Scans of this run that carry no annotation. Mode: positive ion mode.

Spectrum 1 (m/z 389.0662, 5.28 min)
dominant [over 30%] | 195.0365
intermediate [10 to 30%] | 116.9685 371.0550
minor [up to 10%] | 134.9787 389.0657

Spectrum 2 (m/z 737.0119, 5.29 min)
dominant [over 30%] | 697.5212 737.0104
intermediate [10 to 30%] | 514.4580 638.4493 676.4612 706.0109
minor [up to 10%] | 184.0708 460.2834 474.4629 492.4724 654.3918 654.4228 678.5525 694.5073 698.5194 717.4099 734.6635

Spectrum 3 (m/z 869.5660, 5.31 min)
dominant [over 30%] | 675.5428
intermediate [10 to 30%] | 184.0734 869.5697

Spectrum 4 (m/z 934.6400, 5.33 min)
dominant [over 30%] | 749.4255 934.6382
intermediate [10 to 30%] | 527.3002 581.2375 637.2999 693.3630 731.4144 805.4874
minor [up to 10%] | 415.1750 471.2377 563.2275 583.3632 619.2897 639.4250 675.3516 787.4727 843.5392 861.5477

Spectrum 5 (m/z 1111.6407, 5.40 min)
dominant [over 30%] | 195.0338 723.5404 1111.6360
minor [up to 10%] | 116.9631 195.0478 664.4735 697.5092 701.5582 723.4865 723.5737 724.5440 917.5471 917.5866

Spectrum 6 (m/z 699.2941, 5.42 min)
dominant [over 30%] | 119.0841 184.0731 516.4714 638.4453 639.4548 640.4540 654.4400 697.5244
intermediate [10 to 30%] | 514.4620 540.4745 654.4648 675.5384 678.4964 679.5188 699.2975
minor [up to 10%] | 253.0835 514.4351 515.4535

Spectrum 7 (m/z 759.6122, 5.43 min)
dominant [over 30%] | 184.0737 701.5580

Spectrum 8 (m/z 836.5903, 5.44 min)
dominant [over 30%] | 778.5334
intermediate [10 to 30%] | 184.0734 776.4818 836.5872

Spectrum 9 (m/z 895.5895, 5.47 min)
dominant [over 30%] | 701.5582
intermediate [10 to 30%] | 184.0730 895.5884

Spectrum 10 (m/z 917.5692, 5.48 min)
dominant [over 30%] | 723.5395
intermediate [10 to 30%] | 664.4623 917.5696
minor [up to 10%] | 540.4752

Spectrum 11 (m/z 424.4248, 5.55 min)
dominant [over 30%] | 59.0632 424.4264
minor [up to 10%] | 239.1486 364.1929 364.2575 407.3355

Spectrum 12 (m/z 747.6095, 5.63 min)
dominant [over 30%] | 184.0731 689.5580
intermediate [10 to 30%] | 747.6009

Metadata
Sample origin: Homo sapiens
Clinical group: bipolar disorder (type I)
Material: fasted plasma
Method: positive mode QTOF
Data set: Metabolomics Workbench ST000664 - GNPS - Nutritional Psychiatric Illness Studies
